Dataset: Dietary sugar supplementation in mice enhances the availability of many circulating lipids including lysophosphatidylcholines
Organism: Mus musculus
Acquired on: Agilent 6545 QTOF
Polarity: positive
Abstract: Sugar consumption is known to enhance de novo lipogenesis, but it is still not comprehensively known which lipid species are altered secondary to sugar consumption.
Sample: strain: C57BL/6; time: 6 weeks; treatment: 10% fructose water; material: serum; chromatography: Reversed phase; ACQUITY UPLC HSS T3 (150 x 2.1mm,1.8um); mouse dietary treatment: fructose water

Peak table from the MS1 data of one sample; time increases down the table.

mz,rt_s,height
913.8,1425,6.1e2
897.7,1425,4.0e2
912.9,1425,3.3e2
936.9,1426,3.8e2
700.6,1426,3.7e2
1350.4,1426,5.1e2
1378.4,1426,4.6e2
1352.4,1427,9.2e2
912.8,1427,9.6e2
283.3,1427,8.0e2
964.7,1427,7.5e2
921.7,1427,6.8e2
700.6,1427,4.7e2
938.8,1427,4.4e2
941.8,1427,4.2e2
952.8,1428,1.7e3
976.8,1428,1.9e3
963.7,1428,4.2e2
937.9,1428,2.7e2
990.7,1429,3.8e2
810.7,1429,5.2e2
955.8,1430,1.2e3
515.4,1430,6.0e2
1046.9,1430,5.4e2
704.5,1430,5.1e2
1035.9,1430,5.0e2
487.4,1430,4.7e2
981.8,1430,3.2e2
1021.9,1430,1.3e3
906.8,1430,1.1e3
672.4,1430,3.9e2
841.7,1430,3.1e2
867.7,1431,1.1e3
811.8,1431,3.1e2
836.8,1431,1.8e3
478.4,1431,4.2e2
893.7,1432,1.0e3
283.3,1432,1.0e3
482.4,1433,4.0e2
731.6,1433,3.4e2
501.4,1433,7.0e2
338.3,1433,6.2e2
1037.9,1433,6.2e2
529.4,1433,3.6e2
381.4,1434,1.0e3
662.6,1434,6.9e2
1022.9,1435,1.9e3
914.8,1435,1.3e3
1036.9,1435,7.9e2
955.8,1435,5.9e2
979.9,1435,6.1e2
225.2,1435,3.6e2
1424.4,1436,4.4e2
934.9,1436,1.6e3
954.8,1436,1.3e3
709.5,1436,1.3e3
303.2,1436,9.1e2
949.8,1436,6.3e2
1364.1,1437,9.5e2
245.2,1437,6.0e2
982.9,1437,4.2e2
285.3,1437,2.8e2
1039.9,1437,3.5e2
923.8,1438,5.3e2
151.1,1438,5.0e2
897.7,1438,9.8e2
792.6,1438,3.0e2
551.5,1439,4.8e2
894.9,1440,1.4e3
918.8,1440,1.1e3
151.1,1440,4.3e2
937.9,1440,3.7e2
859.8,1440,3.4e2
917.8,1441,1.1e3
943.8,1441,5.0e2
230.2,1442,5.5e2
287.3,1443,1.8e3
219.2,1443,1.7e3
165.2,1443,1.4e3
163.1,1443,1.4e3
173.1,1443,5.5e2
1065.9,1443,4.5e2
740.6,1443,3.5e2
179.2,1443,1.1e3
329.2,1443,1.1e3
1498.4,1443,5.0e2
191.2,1443,4.9e2
217.2,1444,1.8e3
233.2,1444,1.6e3
151.1,1444,1.2e3
261.3,1444,1.0e3
177.2,1444,5.8e2
327.3,1444,4.1e2
205.2,1444,1.1e3
221.2,1444,9.3e2
784.7,1444,8.4e2
313.3,1444,8.0e2
150.1,1444,5.0e2
1416.2,1444,4.4e2
756.7,1444,3.6e2
241.2,1444,3.3e2
189.2,1445,1.8e3
864.7,1445,6.4e2
255.2,1445,4.6e2
770.7,1445,3.6e2
381.4,1445,1.9e3
299.3,1445,4.9e2
218.2,1445,4.5e2
220.2,1445,2.8e2
1012.9,1446,1.8e3
1417.2,1446,4.9e2
785.7,1446,4.4e2
204.2,1446,3.5e2
743.6,1446,3.5e2
1024.9,1446,5.7e2
735.5,1447,1.6e3
978.9,1447,7.0e2
804.6,1447,5.3e2
777.5,1447,3.5e2
283.3,1448,1.0e3
908.8,1448,8.5e2
838.8,1448,6.0e2
677.6,1448,3.3e2
940.8,1448,3.3e2
672.4,1448,2.8e2
954.9,1448,1.3e3
707.6,1448,7.1e2
515.4,1448,5.3e2
748.5,1448,4.7e2
884.8,1448,4.7e2
1025.9,1448,4.5e2
638.6,1448,3.9e2
256.3,1449,1.0e3
429.4,1449,3.7e2
869.8,1449,3.5e2
895.8,1449,1.2e3
647.6,1449,7.5e2
501.4,1449,5.3e2
487.4,1449,3.8e2
478.4,1449,3.4e2
792.6,1449,3.0e2
858.8,1449,2.8e2
1342.1,1450,1.1e3
1015.9,1450,4.1e2
225.2,1450,3.9e2
211.2,1450,4.4e2
1371.2,1450,3.6e2
700.5,1451,3.3e2
1573.4,1451,7.8e2
761.7,1452,4.3e2
395.4,1452,7.7e2
303.2,1453,6.8e2
241.2,1453,6.8e2
286.3,1453,4.5e2
746.7,1453,3.9e2
235.2,1453,1.9e3
150.1,1453,1.5e3
246.2,1453,6.0e2
1363.2,1453,6.0e2
663.5,1453,5.6e2
301.3,1453,5.3e2
529.5,1453,3.7e2
299.3,1454,1.5e3
760.7,1454,9.0e2
262.3,1454,6.4e2
166.2,1454,5.9e2
173.1,1454,1.3e3
860.8,1454,9.2e2
834.8,1454,8.0e2
285.3,1455,1.8e3
271.2,1455,1.3e3
255.2,1455,1.1e3
283.3,1455,9.1e2
191.2,1455,1.1e3
327.3,1455,9.1e2
1648.5,1456,5.4e2
605.6,1457,4.6e2
702.6,1457,3.9e2
852.8,1457,1.8e3
922.9,1457,1.2e3
1055.9,1457,7.3e2
1143.0,1457,5.9e2
886.8,1457,5.0e2
946.9,1457,3.1e2
936.8,1458,1.4e3
960.9,1458,6.2e2
711.5,1459,8.6e2
980.9,1459,5.8e2
1014.9,1459,1.8e3
936.8,1459,1.6e3
678.6,1459,1.2e3
883.8,1459,8.5e2
1026.9,1459,6.7e2
482.4,1459,3.4e2
935.8,1460,1.1e3
256.3,1460,9.0e2
1006.9,1460,5.6e2
1145.0,1460,4.1e2
722.6,1460,7.7e2
712.6,1460,5.0e2
529.4,1460,4.1e2
1041.0,1460,3.9e2
381.4,1461,8.8e2
765.6,1461,4.8e2
515.4,1461,4.7e2
731.6,1461,4.7e2
747.6,1461,1.2e3
892.5,1461,3.6e2
721.6,1462,1.8e3
283.3,1462,8.7e2
679.6,1462,8.6e2
1382.2,1462,3.9e2
687.6,1462,1.3e3
672.5,1462,1.4e3
688.6,1462,1.1e3
698.6,1462,5.7e2
731.6,1462,5.1e2
730.7,1462,4.4e2
1358.2,1463,6.1e2
1294.1,1464,9.8e2
1056.0,1464,4.0e2
792.6,1464,3.0e2
892.8,1464,1.0e3
688.6,1464,8.5e2
628.4,1464,3.0e2
151.1,1464,1.4e3
1323.2,1464,4.6e2
918.9,1465,9.4e2
231.2,1465,7.3e2
286.3,1465,3.7e2
708.7,1465,3.7e2
944.9,1465,3.5e2
235.2,1465,1.3e3
663.5,1465,6.3e2
395.4,1465,5.4e2
179.2,1466,1.7e3
299.3,1466,1.2e3
173.1,1466,9.0e2
892.8,1466,7.0e2
737.7,1466,5.6e2
327.3,1466,5.3e2
301.3,1466,5.0e2
261.3,1466,1.7e3
159.1,1466,1.2e3
249.3,1466,8.5e2
150.1,1466,8.0e2
736.7,1466,3.8e2
313.3,1467,1.9e3
151.1,1467,1.8e3
221.2,1467,1.5e3
187.1,1467,1.2e3
285.3,1467,1.2e3
1315.2,1467,9.2e2
271.2,1467,8.1e2
647.6,1467,5.7e2
664.5,1467,2.8e2
241.2,1467,5.5e2
1317.2,1467,3.7e2
391.3,1467,2.9e2
255.2,1468,6.7e2
220.2,1468,5.8e2
246.2,1468,3.1e2
1021.9,1468,3.0e2
537.5,1468,3.2e2
438.4,1468,3.1e2
836.8,1469,1.4e3
482.4,1469,3.8e2
396.3,1469,2.8e2
700.4,1471,2.8e2
1044.0,1471,9.2e2
714.6,1471,6.1e2
1043.0,1471,4.9e2
864.5,1471,2.8e2
1346.2,1472,1.7e3
529.4,1472,4.1e2
976.9,1472,1.7e3
1029.0,1472,1.2e3
1017.0,1472,9.3e2
990.9,1472,8.9e2
880.8,1472,8.1e2
972.9,1472,4.3e2
502.4,1472,4.1e2
936.6,1472,3.0e2
1034.9,1473,9.8e2
1372.2,1473,8.9e2
701.6,1473,6.8e2
950.9,1473,4.7e2
990.9,1473,4.7e2
713.6,1473,4.6e2
765.6,1473,4.0e2
1049.0,1473,3.4e2
283.3,1473,1.4e3
914.9,1473,7.6e2
984.9,1473,7.3e2
367.3,1473,7.1e2
937.8,1473,4.5e2
1008.9,1474,8.7e2
1024.0,1474,2.9e2
744.6,1474,7.4e2
943.8,1474,4.4e2
1360.2,1476,5.2e2
440.4,1476,5.1e2
744.7,1476,1.1e3
1334.2,1476,4.9e2
792.6,1477,3.2e2
1032.0,1477,2.8e2
1323.2,1477,6.0e2
876.8,1477,5.1e2
947.9,1477,4.6e2
1055.9,1477,4.3e2
921.9,1477,4.1e2
663.5,1477,3.5e2
836.6,1477,3.4e2
283.3,1478,1.4e3
1349.2,1478,7.9e2
381.4,1478,1.1e3
400.4,1478,3.0e2
946.9,1479,5.9e2
1336.2,1479,5.5e2
281.2,1479,5.2e2
940.9,1479,8.6e2
915.9,1479,4.3e2
711.6,1479,4.2e2
1053.9,1479,3.9e2
920.9,1480,5.9e2
1011.9,1480,3.3e2
263.2,1480,3.0e2
526.4,1480,2.8e2
516.4,1480,3.0e2
283.3,1481,1.4e3
699.6,1482,7.0e2
895.8,1482,5.5e2
869.8,1482,4.6e2
1013.0,1482,4.4e2
677.6,1482,4.2e2
529.4,1482,3.7e2
673.6,1482,1.2e3
948.9,1482,1.1e3
974.9,1482,9.8e2
565.6,1482,6.5e2
591.6,1482,6.3e2
502.4,1482,4.3e2
1350.2,1482,4.1e2
986.9,1483,1.6e3
942.9,1483,9.8e2
1001.0,1483,5.5e2
908.9,1483,5.2e2
1031.0,1483,4.7e2
239.2,1483,4.1e2
227.2,1483,3.2e2
1048.0,1483,3.0e2
163.1,1483,1.0e3
720.7,1483,9.1e2
838.8,1483,5.3e2
1046.0,1483,3.3e2
301.3,1484,2.9e2
205.2,1485,1.4e3
165.2,1485,1.3e3
179.2,1485,1.2e3
151.1,1485,1.1e3
299.3,1485,6.8e2
231.2,1485,5.2e2
273.3,1485,1.5e3
313.3,1485,1.2e3
283.3,1485,1.2e3
187.1,1485,8.3e2
1302.2,1485,4.5e2
261.3,1486,9.7e2
258.2,1486,9.3e2
159.1,1486,8.4e2
235.2,1486,7.3e2
738.7,1486,5.7e2
201.2,1486,1.7e3
193.2,1486,1.7e3
219.2,1486,1.6e3
221.2,1486,9.5e2
992.9,1486,8.9e2
207.2,1486,8.5e2
285.3,1486,8.1e2
271.2,1486,6.5e2
663.5,1486,5.3e2
248.2,1486,5.3e2
1024.0,1486,4.6e2
908.6,1486,2.9e2
1293.2,1487,4.8e2
737.7,1487,9.1e2
966.9,1487,8.4e2
150.1,1487,5.5e2
249.3,1487,3.5e2
367.3,1487,3.2e2
173.1,1488,5.5e2
438.4,1488,4.0e2
1294.2,1488,5.3e2
878.9,1490,5.0e2
1272.2,1491,9.0e2
429.4,1491,1.9e3
516.4,1491,4.0e2
948.9,1491,4.0e2
746.7,1491,3.8e2
904.9,1492,4.6e2
